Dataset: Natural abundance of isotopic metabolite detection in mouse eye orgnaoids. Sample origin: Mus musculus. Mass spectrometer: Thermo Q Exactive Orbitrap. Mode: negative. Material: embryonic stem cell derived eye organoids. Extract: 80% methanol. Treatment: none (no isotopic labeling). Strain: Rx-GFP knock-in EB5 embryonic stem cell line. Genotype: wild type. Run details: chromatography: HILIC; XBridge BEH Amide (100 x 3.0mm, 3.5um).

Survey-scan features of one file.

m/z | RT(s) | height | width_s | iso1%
162.0771 | 510 | 3.5e5 | 455 | -
180.0034 | 510 | 3.4e5 | 26 | -
180.0772 | 510 | 3.0e5 | 19 | -
319.1277 | 510 | 2.8e5 | 21 | -
180.0797 | 510 | 1.7e5 | 16 | -
146.0822 | 510 | 1.6e5 | 27 | -
127.0148 | 510 | 9.3e4 | 18 | -
208.9345 | 511 | 8.3e5 | 16 | -
94.9257 | 511 | 7.8e5 | 14 | -
180.0749 | 511 | 7.7e5 | 23 | -
238.0249 | 511 | 7.2e5 | 14 | -
253.9991 | 511 | 7.1e5 | 11 | -
108.9018 | 511 | 5.9e5 | 14 | -
96.9707 | 511 | 5.7e5 | 8 | -
216.0429 | 511 | 5.4e5 | 10 | -
362.1455 | 511 | 5.2e5 | 16 | -
65.0144 | 511 | 4.7e5 | 61 | -
212.0903 | 511 | 3.7e5 | 13 | -
180.1304 | 511 | 3.5e5 | 18 | -
110.8989 | 511 | 3.5e5 | 14 | -
116.9722 | 511 | 3.3e5 | 14 | -
116.0835 | 511 | 2.9e5 | 19 | -
172.9579 | 511 | 2.9e5 | 23 | -
76.0316 | 511 | 2.9e5 | 29 | -
144.0454 | 511 | 2.3e5 | 72 | -
232.0378 | 511 | 1.6e5 | 23 | -
218.0402 | 511 | 1.3e5 | 16 | -
457.0552 | 511 | 1.2e5 | 24 | -
311.9577 | 511 | 1.2e5 | 11 | -
116.0573 | 513 | 5.0e5 | 10 | -
203.0823 | 513 | 4.6e5 | 16 | -
89.0351 | 513 | 4.5e5 | 5 | -
116.0858 | 513 | 4.5e5 | 21 | -
255.9963 | 513 | 2.6e5 | 14 | -
180.1328 | 513 | 2.5e5 | 29 | -
240.0222 | 513 | 2.4e5 | 24 | -
199.0779 | 513 | 1.7e5 | 26 | -
173.0817 | 513 | 1.6e5 | 13 | -
176.9811 | 513 | 1.5e5 | 16 | -
70.4372 | 513 | 6.9e4 | 35 | -
